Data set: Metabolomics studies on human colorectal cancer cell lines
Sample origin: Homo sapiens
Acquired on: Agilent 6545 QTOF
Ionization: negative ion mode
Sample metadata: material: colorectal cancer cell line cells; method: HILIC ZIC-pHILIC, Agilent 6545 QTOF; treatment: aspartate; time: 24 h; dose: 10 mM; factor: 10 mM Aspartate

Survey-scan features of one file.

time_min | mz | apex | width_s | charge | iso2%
21.27 | 342.825 | 5.1e3 | 51 | - | -
21.28 | 417.095 | 4.8e3 | 13 | - | -
21.29 | 560.900 | 4.2e3 | 7 | - | -
21.35 | 100.986 | 2.9e3 | 51 | - | -
21.36 | 111.007 | 2.3e3 | 11 | - | -
21.38 | 259.032 | 9.9e3 | 19 | - | -
21.38 | 96.991 | 4.9e3 | 8 | - | -
21.38 | 283.264 | 2.8e3 | 114 | - | -
21.38 | 111.010 | 2.4e3 | 17 | - | -
21.39 | 464.763 | 2.6e3 | 43 | - | -
21.40 | 281.000 | 2.4e3 | 6 | - | -
21.41 | 494.993 | 2.4e3 | 19 | - | -
21.43 | 352.097 | 3.6e3 | 11 | - | -
21.43 | 807.990 | 3.0e3 | 571 | - | -
21.45 | 560.900 | 4.1e3 | 14 | - | -
21.50 | 156.959 | 2.7e3 | 5 | - | -
21.52 | 331.000 | 2.8e3 | 18 | - | -
21.54 | 96.960 | 2.5e3 | 16 | - | -
21.55 | 326.851 | 3.2e3 | 64 | - | -
21.56 | 120.053 | 5.5e3 | 42 | - | -
21.57 | 78.977 | 3.1e3 | 11 | - | -
21.59 | 204.930 | 2.6e3 | 136 | - | -
21.63 | 281.002 | 3.0e3 | 100 | - | -
21.63 | 144.991 | 2.9e3 | 129 | - | -
21.63 | 197.975 | 2.8e3 | 47 | - | -
21.64 | 96.981 | 7.5e3 | 4 | - | -
21.67 | 311.168 | 2.4e3 | 24 | - | -
21.68 | 352.098 | 4.5e3 | 7 | - | -
21.68 | 194.923 | 2.7e3 | 7 | - | -
21.71 | 231.004 | 2.6e3 | 28 | - | -
21.72 | 337.926 | 3.4e3 | 33 | - | -
21.73 | 188.997 | 4.7e3 | 140 | - | -
21.73 | 238.982 | 3.2e3 | 7 | - | -
21.74 | 220.904 | 2.7e3 | 21 | - | -
21.74 | 306.097 | 2.5e3 | 37 | - | -
21.79 | 638.963 | 3.2e3 | 19 | - | -
21.79 | 313.952 | 2.8e3 | 16 | - | -
21.79 | 241.965 | 2.5e3 | 53 | - | -
21.81 | 616.982 | 3.0e3 | 18 | - | -
21.82 | 156.959 | 4.1e3 | 7 | - | -
21.82 | 601.008 | 4.0e3 | 18 | - | -
21.82 | 580.030 | 3.4e3 | 20 | - | -
21.82 | 111.000 | 2.6e3 | 9 | - | -
21.86 | 216.981 | 2.5e3 | 24 | - | -
21.88 | 234.925 | 6.0e3 | 10 | - | -
21.88 | 237.143 | 4.2e3 | 62 | - | -
21.91 | 416.088 | 5.0e3 | 253 | - | -
21.93 | 310.876 | 2.5e3 | 30 | - | -
21.94 | 78.977 | 3.8e3 | 9 | - | -
21.97 | 189.031 | 3.3e3 | 41 | - | -
21.98 | 310.921 | 2.9e3 | 6 | - | -
21.99 | 257.926 | 3.2e3 | 20 | - | -
21.99 | 137.987 | 3.0e3 | 58 | - | -
22.02 | 156.946 | 9.3e3 | 49 | - | -
22.02 | 352.098 | 6.8e3 | 11 | - | -
22.02 | 156.960 | 5.4e3 | 7 | - | -
22.02 | 139.014 | 2.8e3 | 53 | - | -
22.02 | 138.955 | 2.4e3 | 7 | - | -
22.05 | 234.940 | 3.9e3 | 12 | - | -
22.05 | 197.975 | 2.4e3 | 34 | - | -
22.08 | 418.099 | 3.2e3 | 27 | - | -
22.09 | 244.906 | 4.1e3 | 102 | - | -
22.10 | 188.981 | 8.5e3 | 183 | - | -
22.10 | 234.023 | 5.4e3 | 34 | - | -
22.10 | 311.168 | 2.6e3 | 33 | - | -
22.11 | 394.999 | 2.9e3 | 20 | - | -
22.11 | 326.052 | 2.5e3 | 30 | - | -
22.11 | 603.988 | 2.4e3 | 28 | - | -
22.12 | 155.960 | 5.2e3 | 5 | - | -
22.15 | 198.971 | 7.1e3 | 57 | 1 | -
22.17 | 310.876 | 3.2e3 | 22 | - | -
22.17 | 310.922 | 3.0e3 | 7 | - | -
22.20 | 330.980 | 5.5e3 | 119 | - | -
22.24 | 231.005 | 2.6e3 | 51 | - | -
22.26 | 435.106 | 2.5e3 | 26 | - | -
22.28 | 331.001 | 2.5e3 | 13 | - | -
22.32 | 234.940 | 3.8e3 | 7 | - | -
22.32 | 494.994 | 2.9e3 | 9 | - | -
22.33 | 258.940 | 5.5e3 | 208 | - | -
22.33 | 313.952 | 4.0e3 | 28 | - | -
22.34 | 270.939 | 3.5e3 | 80 | - | -
22.34 | 444.996 | 2.8e3 | 30 | - | -
22.35 | 78.978 | 2.9e3 | 16 | - | -
22.37 | 352.098 | 8.0e3 | 18 | - | -
22.41 | 189.031 | 3.4e3 | 22 | - | -
22.43 | 138.985 | 7.0e3 | 70 | - | -
22.45 | 120.053 | 5.3e3 | 24 | - | -
22.45 | 133.014 | 2.6e3 | 106 | - | -
22.46 | 352.098 | 8.5e3 | 9 | - | -
22.46 | 310.923 | 3.5e3 | 6 | 1 | -
22.47 | 416.111 | 2.5e3 | 34 | - | -
22.48 | 234.940 | 4.1e3 | 9 | - | -
22.48 | 139.000 | 3.7e3 | 12 | - | -
22.50 | 154.036 | 2.5e3 | 46 | - | -
22.51 | 326.051 | 2.7e3 | 30 | - | -
22.54 | 130.993 | 3.7e3 | 103 | - | -
22.54 | 209.976 | 2.4e3 | 42 | - | -
22.56 | 96.960 | 2.9e3 | 97 | - | -
22.59 | 406.903 | 2.7e3 | 17 | - | -
22.59 | 494.992 | 2.5e3 | 5 | - | -
22.60 | 132.923 | 3.3e3 | 76 | - | -
22.60 | 325.184 | 2.5e3 | 101 | - | -
22.61 | 88.988 | 4.7e3 | 130 | - | -
22.61 | 197.958 | 4.4e3 | 241 | - | -
22.61 | 189.034 | 2.6e3 | 4 | - | -
22.61 | 394.998 | 2.6e3 | 14 | - | -
22.63 | 234.940 | 3.7e3 | 9 | - | -
22.63 | 337.927 | 2.6e3 | 9 | - | -
22.64 | 320.061 | 5.8e3 | 14 | - | -
22.65 | 287.953 | 4.1e3 | 127 | - | -
22.65 | 418.100 | 3.4e3 | 7 | - | -
22.67 | 174.971 | 8.4e3 | 5 | - | -
22.68 | 326.031 | 4.4e3 | 82 | - | -
22.68 | 320.082 | 3.0e3 | 16 | - | -
22.69 | 352.097 | 8.0e3 | 17 | - | -
22.69 | 210.972 | 5.2e3 | 135 | - | -
22.69 | 188.939 | 4.6e3 | 123 | - | -
22.69 | 302.051 | 3.8e3 | 16 | - | -
22.70 | 292.911 | 8.5e3 | 52 | - | -
22.70 | 77.981 | 3.7e3 | 246 | - | -
22.70 | 310.876 | 2.8e3 | 27 | - | -
22.70 | 267.160 | 2.6e3 | 96 | - | -
22.71 | 435.084 | 5.4e3 | 80 | - | -
22.71 | 257.925 | 2.4e3 | 19 | - | -
22.72 | 263.097 | 3.7e3 | 48 | 1 | -
22.72 | 281.107 | 3.5e3 | 43 | - | -
22.72 | 406.900 | 2.5e3 | 14 | - | -
22.73 | 188.052 | 2.4e3 | 122 | - | -
22.74 | 238.978 | 4.3e3 | 194 | - | -
22.74 | 210.990 | 3.0e3 | 157 | - | -
22.77 | 233.039 | 2.3e3 | 14 | - | -
22.78 | 302.928 | 2.9e3 | 99 | - | -
22.78 | 494.993 | 2.8e3 | 26 | - | -
22.78 | 289.950 | 2.4e3 | 43 | - | -
22.79 | 353.079 | 4.1e3 | 116 | - | -
22.80 | 78.977 | 3.4e3 | 9 | - | -
22.80 | 435.106 | 2.6e3 | 14 | 1 | -
22.81 | 138.999 | 3.2e3 | 10 | - | -
22.81 | 352.858 | 2.8e3 | 18 | - | -
22.81 | 444.996 | 2.3e3 | 15 | - | -
22.83 | 128.021 | 3.8e3 | 101 | - | -
22.83 | 128.035 | 2.6e3 | 100 | - | -
22.86 | 122.983 | 3.0e3 | 126 | - | -
22.87 | 115.921 | 6.3e3 | 187 | - | -
22.87 | 120.053 | 5.4e3 | 7 | - | -
22.87 | 313.951 | 5.1e3 | 55 | - | -
22.87 | 165.018 | 3.3e3 | 26 | - | -
22.88 | 233.924 | 9.9e3 | 154 | - | -
22.88 | 560.900 | 2.6e3 | 6 | - | -
22.89 | 144.045 | 4.8e3 | 116 | - | -
22.89 | 189.032 | 3.5e3 | 18 | - | -
22.91 | 115.934 | 3.3e3 | 172 | - | -
22.91 | 469.943 | 2.9e3 | 112 | - | -
22.91 | 337.926 | 2.8e3 | 32 | - | -
22.92 | 313.930 | 9.1e3 | 155 | - | -
22.92 | 394.998 | 3.5e3 | 24 | - | -
22.94 | 288.969 | 6.7e3 | 133 | - | -
22.95 | 228.931 | 3.3e3 | 99 | - | -
22.96 | 234.940 | 4.4e3 | 18 | - | -
22.96 | 326.036 | 3.7e3 | 7 | - | -
22.99 | 391.907 | 4.4e3 | 125 | - | -
22.99 | 189.034 | 3.0e3 | 3 | - | -
23.00 | 144.060 | 2.3e3 | 112 | - | -
23.01 | 78.968 | 5.6e3 | 181 | - | -
23.01 | 326.051 | 2.4e3 | 4 | - | -
23.03 | 311.168 | 2.6e3 | 74 | - | -
23.05 | 326.035 | 3.8e3 | 7 | - | -
23.05 | 223.170 | 3.0e3 | 139 | - | -
23.05 | 312.900 | 2.3e3 | 28 | - | -
23.06 | 603.987 | 2.5e3 | 21 | - | -
23.07 | 352.098 | 6.8e3 | 33 | - | -
23.08 | 366.926 | 3.7e3 | 114 | - | -
23.08 | 228.950 | 2.5e3 | 53 | - | -
23.09 | 292.911 | 9.2e3 | 25 | - | -
23.10 | 188.035 | 4.1e3 | 206 | - | -
23.10 | 257.925 | 2.9e3 | 25 | - | -
23.13 | 120.053 | 5.3e3 | 5 | - | -
23.13 | 310.922 | 4.6e3 | 6 | - | -
23.14 | 138.940 | 3.4e3 | 76 | - | -
23.17 | 78.977 | 3.2e3 | 12 | - | -
23.17 | 281.002 | 2.6e3 | 32 | - | -
23.17 | 231.005 | 2.5e3 | 58 | - | -
23.18 | 214.914 | 4.9e3 | 103 | - | -
23.18 | 214.932 | 2.4e3 | 96 | - | -
23.26 | 326.033 | 4.0e3 | 30 | - | -
23.27 | 96.979 | 9.4e3 | 220 | - | -
23.27 | 234.923 | 8.2e3 | 137 | - | -
23.27 | 370.868 | 3.4e3 | 80 | - | -
23.27 | 603.988 | 2.4e3 | 5 | - | -
23.29 | 234.941 | 4.0e3 | 5 | - | -
23.30 | 292.911 | 8.7e3 | 3 | - | -
23.31 | 189.032 | 3.7e3 | 60 | - | -
23.31 | 394.998 | 2.6e3 | 16 | - | -
23.32 | 128.035 | 3.0e3 | 32 | - | -
23.35 | 137.987 | 3.3e3 | 78 | - | -
23.36 | 214.916 | 3.8e3 | 9 | - | -
23.38 | 310.922 | 5.4e3 | 19 | - | -
23.38 | 137.936 | 3.9e3 | 151 | - | -
23.38 | 311.901 | 2.6e3 | 49 | - | -
23.39 | 310.902 | 1.0e4 | 136 | 1 | -
